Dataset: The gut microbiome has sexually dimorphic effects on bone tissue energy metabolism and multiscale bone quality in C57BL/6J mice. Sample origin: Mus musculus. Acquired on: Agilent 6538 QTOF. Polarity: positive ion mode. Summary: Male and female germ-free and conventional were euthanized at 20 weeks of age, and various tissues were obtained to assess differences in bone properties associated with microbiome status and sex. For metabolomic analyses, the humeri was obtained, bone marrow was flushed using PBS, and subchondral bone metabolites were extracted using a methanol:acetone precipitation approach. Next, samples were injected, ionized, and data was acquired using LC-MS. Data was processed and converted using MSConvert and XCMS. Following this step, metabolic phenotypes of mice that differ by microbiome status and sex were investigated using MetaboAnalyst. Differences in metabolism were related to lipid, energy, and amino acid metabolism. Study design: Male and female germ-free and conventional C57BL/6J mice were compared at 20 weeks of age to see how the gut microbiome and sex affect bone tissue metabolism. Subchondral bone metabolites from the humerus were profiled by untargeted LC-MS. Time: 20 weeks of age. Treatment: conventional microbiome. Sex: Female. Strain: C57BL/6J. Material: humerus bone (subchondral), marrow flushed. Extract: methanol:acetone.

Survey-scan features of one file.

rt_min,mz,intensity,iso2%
7.15,963.703,6.7e4,-
7.15,528.334,6.5e4,-
7.15,520.307,6.5e4,-
7.15,269.637,3.3e4,-
7.15,509.315,2.7e4,-
7.15,510.313,2.4e4,-
7.15,494.349,1.6e4,-
7.15,252.666,1.5e4,-
7.15,582.277,1.3e4,-
7.15,562.294,1.0e4,-
7.18,484.364,1.1e5,-
7.18,480.338,4.3e4,-
7.18,268.638,4.2e4,-
7.18,701.449,3.2e4,-
7.18,572.325,1.6e4,-
7.18,154.129,1.6e4,-
7.18,270.637,1.2e4,-
7.18,572.250,1.2e4,-
7.18,502.323,1.1e4,-
7.20,417.216,2.9e4,-
7.20,468.341,2.3e4,-
7.20,198.121,1.4e4,-
7.25,220.100,3.7e4,-
7.25,454.320,2.0e4,-
7.25,236.076,1.2e4,-
7.25,124.152,1.0e4,-
7.27,124.963,2.3e4,-
7.31,131.927,1.8e4,-
7.38,126.961,1.1e4,-
7.54,105.951,1.3e4,-
7.59,175.118,1.4e4,-
7.75,110.067,1.2e5,-
7.86,156.074,2.6e4,-
7.88,241.125,1.9e4,-
7.90,130.084,1.6e4,-
7.90,170.087,1.1e4,-
7.95,109.073,2.4e4,-
8.09,136.927,4.4e4,-
8.18,138.101,2.8e4,-
8.31,118.919,3.8e4,-
8.72,109.940,6.4e4,-
8.74,101.948,5.0e4,-
8.99,113.961,1.2e4,-
9.06,138.101,2.5e4,-
9.24,104.104,1.6e5,-
9.24,258.107,7.1e4,-
9.24,280.090,4.6e4,-
9.24,184.070,1.3e4,-
9.24,221.015,1.1e4,-
9.36,138.097,2.2e4,-
9.92,138.097,1.9e4,-
11.06,138.101,1.4e4,-
11.11,100.953,1.2e4,-
11.15,185.095,1.6e4,-
11.88,138.101,1.3e4,-
15.12,124.086,8.9e4,-
17.53,113.006,1.2e4,-
18.37,194.932,1.0e4,-
18.44,106.001,6.9e4,-
18.87,124.082,2.1e4,-
19.03,104.005,3.4e4,-
19.05,131.999,2.3e4,-
19.16,109.940,1.1e5,-
19.19,112.954,1.3e4,-
19.23,113.961,1.8e4,-
19.30,122.961,1.3e5,-
19.37,141.953,1.2e4,-
20.32,131.927,1.5e4,-
20.32,100.953,1.3e4,-
21.93,164.925,1.7e4,-
22.07,107.965,3.8e4,-
22.21,124.082,1.6e6,-
22.21,152.115,2.8e4,-
22.23,138.101,2.1e5,-
22.25,166.128,2.2e4,-
22.32,147.087,1.3e4,-
22.34,217.097,1.3e4,-
22.57,284.326,1.9e4,-
22.62,243.936,1.0e4,-
22.66,200.950,1.1e4,-
22.77,218.915,1.3e4,-
23.00,216.918,3.3e4,-
23.07,420.875,1.3e4,-
23.07,540.878,1.1e4,-
23.09,217.097,1.2e4,-
23.14,200.950,1.4e4,-
23.16,692.827,1.2e4,-
23.30,702.859,1.6e4,-
23.57,137.106,1.9e4,-
23.61,760.812,1.1e4,-
23.68,138.097,7.1e4,-
23.80,362.924,3.1e4,-
23.82,702.859,2.6e4,-
23.86,608.866,1.3e4,-
